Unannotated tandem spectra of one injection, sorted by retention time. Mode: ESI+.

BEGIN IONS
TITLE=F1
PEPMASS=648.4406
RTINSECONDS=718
648.441 100
645.187 25
645.687 12
645.436 11
646.431 11
644.935 8
646.932 7
467.319 6
518.349 6
226.956 5
158.967 5
496.339 4
605.397 4
373.243 4
446.287 4
489.328 4
620.417 4
554.372 4
525.349 4
645.947 4
576.377 4
511.338 4
453.301 4
569.376 4
395.253 3
518.841 3
417.262 3
583.387 3
419.269 3
519.329 3
540.367 3
646.185 3
END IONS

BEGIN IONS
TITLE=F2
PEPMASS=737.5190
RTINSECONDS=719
438.291 100
447.295 98
175.137 82
117.096 77
505.337 71
563.379 71
467.310 66
679.459 65
409.269 65
621.417 64
496.331 61
389.255 59
525.347 51
226.954 50
735.450 49
380.251 43
186.126 42
233.179 41
115.080 37
87.050 33
496.837 32
157.125 32
554.374 31
371.245 28
467.812 28
438.794 28
622.428 26
583.394 26
99.085 25
351.228 24
718.235 23
313.202 23
215.152 22
718.484 22
448.301 22
525.858 22
END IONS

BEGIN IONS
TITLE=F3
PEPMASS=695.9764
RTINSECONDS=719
692.967 100
692.715 96
695.978 94
692.467 52
693.220 48
693.468 30
681.455 20
681.714 18
525.355 15
226.952 12
693.718 11
681.958 11
467.313 11
692.648 10
583.898 10
496.838 9
583.397 9
659.442 9
158.967 8
554.376 8
584.380 8
659.697 8
526.351 8
381.247 7
439.286 7
693.982 7
87.050 7
409.266 7
554.870 7
468.304 7
467.819 7
175.138 7
682.215 7
621.417 7
613.411 6
438.798 6
END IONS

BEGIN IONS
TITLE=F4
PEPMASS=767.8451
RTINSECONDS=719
745.180 100
744.846 81
745.513 69
745.850 37
764.187 26
764.527 21
764.860 18
226.954 12
746.189 12
765.192 7
765.522 7
763.840 5
765.023 4
158.969 4
746.520 4
744.952 3
729.234 3
745.429 3
751.263 3
765.850 2
746.867 2
766.023 2
765.757 2
746.116 2
729.740 2
729.481 2
744.506 2
745.018 2
744.577 2
482.315 2
641.431 2
681.464 2
362.928 2
447.293 2
745.707 2
90.981 2
END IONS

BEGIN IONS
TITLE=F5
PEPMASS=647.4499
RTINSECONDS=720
645.188 100
644.934 87
645.439 69
645.686 62
525.362 48
645.947 33
511.344 31
402.256 30
117.096 28
409.272 28
489.317 27
583.403 25
467.310 25
158.969 24
504.831 23
583.893 23
347.207 22
496.327 22
525.848 22
554.876 22
634.924 21
352.220 21
577.375 20
591.391 20
322.206 20
621.417 20
475.308 19
395.249 19
554.377 19
END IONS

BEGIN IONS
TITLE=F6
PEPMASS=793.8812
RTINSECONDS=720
793.879 100
745.183 20
744.846 16
745.514 10
409.268 7
496.331 6
467.312 6
175.136 5
453.296 5
511.340 5
505.336 4
767.511 4
424.275 4
482.318 4
621.414 4
389.258 4
737.497 4
438.790 4
395.257 4
395.759 4
540.356 3
99.085 3
419.263 3
438.291 3
554.377 3
157.128 3
745.861 3
453.798 3
569.380 3
447.289 3
598.403 3
172.113 3
477.304 3
738.504 3
233.177 3
525.356 3
END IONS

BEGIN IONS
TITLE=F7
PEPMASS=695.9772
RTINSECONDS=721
695.974 100
692.713 72
692.963 69
693.220 46
692.466 45
693.469 21
681.708 19
681.449 15
226.954 15
117.098 9
90.981 9
158.969 9
584.382 8
438.293 8
439.285 8
681.957 8
693.722 8
682.203 8
496.828 8
583.392 8
554.365 7
380.250 7
554.874 7
216.925 7
563.378 7
525.851 7
496.333 7
467.814 7
497.824 7
175.136 6
525.346 6
659.948 6
583.898 6
469.980 6
157.126 6
505.333 6
END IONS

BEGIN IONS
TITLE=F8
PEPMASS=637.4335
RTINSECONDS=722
637.435 100
226.955 40
634.179 25
634.432 21
158.969 19
634.674 11
380.246 8
633.921 8
634.932 8
409.266 7
525.355 7
447.296 7
467.316 6
438.291 6
554.371 6
621.421 5
380.752 5
496.331 5
612.426 5
389.257 5
186.127 5
525.854 4
583.399 4
117.095 4
90.983 4
623.172 3
409.763 3
496.824 3
574.392 3
362.926 3
635.432 3
END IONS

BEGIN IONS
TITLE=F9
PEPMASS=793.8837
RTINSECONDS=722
793.881 100
745.184 16
744.844 12
745.514 10
409.272 6
467.313 5
482.318 4
496.336 4
117.097 4
511.339 4
424.277 4
525.350 4
395.255 4
438.290 4
563.378 4
554.373 4
157.126 4
389.256 4
569.882 4
233.177 4
419.265 4
540.354 4
175.137 4
745.839 4
438.794 3
569.382 3
505.335 3
226.956 3
737.515 3
186.128 3
453.296 3
540.866 3
99.086 3
366.233 3
627.425 3
477.298 3
END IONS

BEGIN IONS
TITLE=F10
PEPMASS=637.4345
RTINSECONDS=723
637.437 100
226.954 24
634.678 15
158.968 15
634.426 13
634.179 11
438.291 10
90.983 9
554.376 8
583.395 7
409.274 6
380.251 6
525.862 6
87.051 6
351.227 6
633.923 5
467.310 5
496.332 5
380.751 5
496.837 4
409.767 4
621.425 4
371.245 4
175.137 4
467.814 4
634.924 4
497.335 4
563.383 3
525.351 3
99.086 3
END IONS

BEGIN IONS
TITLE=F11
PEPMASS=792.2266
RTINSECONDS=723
745.181 100
744.846 84
117.096 64
175.137 52
540.359 47
511.337 45
467.315 44
438.290 43
745.520 42
598.402 42
409.270 41
453.297 41
419.264 40
709.473 40
226.956 38
554.871 38
447.295 38
233.176 36
395.258 36
496.332 35
737.508 34
453.797 32
157.125 32
380.244 30
535.344 29
525.361 29
583.394 28
549.361 28
569.391 28
424.285 27
789.205 27
313.202 26
569.875 26
482.312 25
745.851 25
366.235 25
END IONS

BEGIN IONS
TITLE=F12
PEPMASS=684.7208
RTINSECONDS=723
681.710 100
681.963 65
681.457 62
684.720 58
682.211 46
682.462 25
670.703 16
670.449 14
682.716 10
670.951 10
681.218 9
671.208 7
533.353 7
117.095 6
226.955 6
409.272 6
438.291 5
671.442 5
446.289 5
680.965 5
216.928 4
467.318 4
505.329 4
525.357 4
583.894 4
682.955 4
554.378 4
489.319 4
504.323 4
431.282 3
417.269 3
591.899 3
496.826 3
666.200 3
680.723 3
583.395 3
END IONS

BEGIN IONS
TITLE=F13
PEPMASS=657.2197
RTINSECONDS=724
431.282 100
496.328 95
460.304 93
525.352 90
570.370 87
467.312 86
496.833 85
117.097 81
389.258 78
158.967 75
409.273 69
541.348 69
151.092 68
583.396 67
519.335 67
133.091 67
175.136 67
425.264 66
446.285 65
438.294 64
518.346 59
512.327 59
637.433 58
226.956 55
396.248 55
599.387 54
467.812 54
505.338 54
380.252 52
447.295 51
547.378 50
541.854 48
216.928 48
438.795 47
END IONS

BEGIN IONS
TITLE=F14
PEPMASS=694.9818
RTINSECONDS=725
692.714 100
692.969 62
692.471 56
693.217 50
691.727 40
691.974 36
226.957 34
694.975 33
692.224 31
691.470 29
693.471 28
409.268 27
681.452 25
467.316 22
99.086 21
496.331 20
117.096 20
175.138 19
681.713 19
584.387 18
389.251 18
447.293 18
554.371 17
380.252 15
468.303 15
410.258 15
555.360 14
641.939 13
467.812 13
439.279 13
417.267 13
438.292 13
681.952 12
583.894 12
186.127 12
525.364 12
END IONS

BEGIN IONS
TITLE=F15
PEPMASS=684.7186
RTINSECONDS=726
684.718 100
681.710 92
681.958 83
681.464 55
682.211 54
682.459 24
681.216 21
670.701 17
682.711 16
670.957 14
670.450 13
680.964 13
157.126 10
467.308 9
496.337 9
467.821 9
438.293 9
175.136 8
117.095 8
447.288 8
505.335 7
533.362 7
419.263 7
583.391 7
682.956 7
591.385 6
402.246 6
409.773 6
158.969 6
678.459 6
417.265 6
453.299 6
627.424 6
END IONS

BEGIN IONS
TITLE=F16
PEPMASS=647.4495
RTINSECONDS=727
511.344 100
117.095 94
489.321 81
402.259 78
467.314 74
175.136 70
438.286 69
497.333 66
460.303 66
432.273 65
409.268 62
621.413 62
554.370 61
99.086 60
612.419 59
496.332 56
525.863 56
525.353 54
447.291 53
409.775 52
431.283 51
467.808 51
577.372 50
461.292 50
505.334 50
157.128 50
475.303 50
548.356 49
496.839 46
END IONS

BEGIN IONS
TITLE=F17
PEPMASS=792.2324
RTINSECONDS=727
117.096 100
737.501 78
453.300 69
745.182 68
409.269 66
540.356 60
424.274 59
482.315 57
525.354 55
505.336 53
175.139 52
709.472 51
744.851 50
496.328 49
438.293 48
186.128 48
745.514 47
535.348 44
157.124 43
447.294 43
467.308 42
767.514 42
157.110 42
569.379 41
115.080 41
366.232 41
563.377 40
679.457 39
419.265 37
99.085 36
233.178 35
380.245 35
460.309 35
395.756 35
87.050 33
540.857 33
END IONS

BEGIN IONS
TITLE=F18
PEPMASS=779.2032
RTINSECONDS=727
779.205 100
402.260 7
409.271 7
489.324 7
431.281 6
467.306 6
175.137 6
438.291 5
117.096 5
737.508 5
776.769 4
460.304 4
157.127 4
554.371 4
621.420 4
525.357 4
547.367 4
496.331 4
679.459 4
380.249 4
518.847 4
563.377 4
233.177 4
467.809 4
576.386 4
186.129 4
489.826 3
87.049 3
375.239 3
99.087 3
447.292 3
433.280 3
371.240 3
723.487 3
505.334 3
215.150 3
END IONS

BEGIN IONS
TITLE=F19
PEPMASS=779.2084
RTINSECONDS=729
779.206 100
489.328 8
117.097 7
438.293 7
467.314 7
460.304 7
496.333 6
409.272 6
547.363 6
431.282 5
737.506 5
505.334 5
679.459 5
402.262 5
389.251 5
518.345 5
233.178 5
447.295 4
467.812 4
157.126 4
433.281 4
380.252 4
621.419 4
373.237 4
525.355 4
491.322 4
175.138 4
215.151 4
612.409 3
496.832 3
576.390 3
554.874 3
115.080 3
607.403 3
438.793 3
460.807 3
END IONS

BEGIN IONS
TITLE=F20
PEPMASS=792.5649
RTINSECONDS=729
482.320 100
175.138 85
117.096 85
511.339 78
157.126 72
598.402 66
447.293 64
233.180 60
767.513 60
438.290 60
505.338 60
424.275 59
409.275 58
651.429 56
467.310 53
99.085 53
489.321 52
540.865 51
745.189 51
535.346 50
525.358 49
395.257 48
419.264 48
496.832 46
477.308 46
540.362 46
431.280 45
679.461 45
569.387 44
453.296 43
402.264 42
554.368 42
496.337 41
361.223 40
621.416 39
569.881 38
END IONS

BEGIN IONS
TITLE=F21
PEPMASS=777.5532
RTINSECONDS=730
431.282 100
489.323 96
460.302 96
117.096 91
409.268 81
737.500 71
467.310 70
496.333 68
518.345 65
175.136 64
447.295 63
438.286 59
389.255 58
525.350 57
433.280 57
233.180 56
723.498 54
679.455 51
621.419 51
547.368 50
576.386 49
186.126 49
607.400 49
157.127 48
402.263 47
665.444 46
489.828 41
554.372 39
460.807 39
612.417 39
467.814 38
491.321 38
605.408 37
375.239 37
505.331 37
774.202 37
END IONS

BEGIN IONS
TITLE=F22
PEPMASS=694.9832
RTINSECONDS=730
692.469 100
692.234 96
691.468 94
691.968 84
692.971 81
691.729 76
117.097 75
692.712 65
694.977 54
497.316 48
526.339 47
496.335 47
554.377 45
533.365 44
681.458 42
438.276 41
693.216 41
175.139 40
693.454 39
682.457 39
409.772 38
446.288 36
659.698 35
439.284 35
409.264 34
493.325 34
177.123 33
226.954 33
576.400 32
467.314 31
504.332 31
577.370 31
490.320 31
87.051 30
461.296 30
525.861 29
END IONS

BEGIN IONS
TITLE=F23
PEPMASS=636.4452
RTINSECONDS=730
226.956 100
467.316 80
525.351 70
554.379 67
505.334 58
496.335 57
380.258 51
447.287 51
438.793 46
460.304 44
497.335 42
634.175 41
409.274 40
612.415 39
233.178 39
633.929 39
525.853 38
634.413 37
410.277 36
554.880 36
424.273 35
409.767 34
526.343 33
157.105 31
453.300 31
496.839 31
371.245 29
518.336 29
438.288 28
431.283 28
END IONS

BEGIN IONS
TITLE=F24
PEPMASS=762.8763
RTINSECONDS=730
759.857 100
759.527 83
760.190 74
745.182 54
744.843 50
760.522 45
467.311 42
447.294 36
409.272 36
745.510 35
380.249 34
438.289 34
737.501 33
117.097 30
389.254 28
175.138 27
525.354 27
679.456 26
554.374 26
233.179 26
583.396 24
621.418 24
563.379 22
505.336 22
496.333 22
760.858 19
186.127 19
745.850 16
467.817 16
612.414 15
583.897 14
215.149 14
496.835 14
738.500 14
157.110 13
99.086 13
END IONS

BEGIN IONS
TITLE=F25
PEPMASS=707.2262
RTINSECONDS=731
707.226 100
117.096 18
705.471 9
438.290 9
233.177 8
525.357 8
424.277 8
554.370 8
563.366 8
704.973 8
87.052 7
704.472 7
555.362 7
686.455 7
133.092 7
175.137 7
467.305 7
518.353 7
703.727 7
490.307 6
460.302 6
527.346 6
665.450 6
313.203 6
468.316 6
556.353 6
402.256 6
670.698 5
494.983 5
599.391 5
453.273 5
331.203 5
504.326 5
475.311 5
END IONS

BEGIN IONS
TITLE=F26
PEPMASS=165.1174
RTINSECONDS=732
107.065 100
124.092 88
148.091 30
66.039 10
125.095 9
147.096 7
163.104 6
125.075 5
END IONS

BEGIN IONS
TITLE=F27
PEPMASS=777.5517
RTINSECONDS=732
460.307 100
380.250 81
117.094 72
489.324 68
518.343 64
409.266 64
175.136 63
438.287 60
389.254 57
496.327 56
467.815 53
549.362 53
679.456 51
402.263 51
179.122 50
186.128 48
547.364 47
505.334 46
547.867 46
525.853 45
431.276 45
215.149 43
467.308 42
576.892 41
554.380 41
605.414 40
99.086 40
273.187 40
621.419 39
723.484 39
491.316 38
576.393 37
233.181 37
607.400 37
157.128 36
402.759 35
END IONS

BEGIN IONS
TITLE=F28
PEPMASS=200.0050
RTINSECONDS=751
176.988 100
158.978 52
194.999 39
174.991 30
140.966 20
84.967 12
116.983 8
156.981 7
138.970 6
150.964 6
150.989 6
178.989 6
186.944 6
125.008 5
177.988 5
122.959 4
160.979 4
132.979 4
168.969 4
120.961 4
187.944 3
194.972 3
170.972 3
END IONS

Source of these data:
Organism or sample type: Mus musculus
Instrument: impact
Sample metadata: extract: 50% methanol; latitude and longitude as deposited: 32.84 N, 117.26 W; time: day 49 post-infection; material: feces; method: LC-MS C18 positive ESI, maXis Impact; health: healthy; infection phase: post; treatment: uninfected control
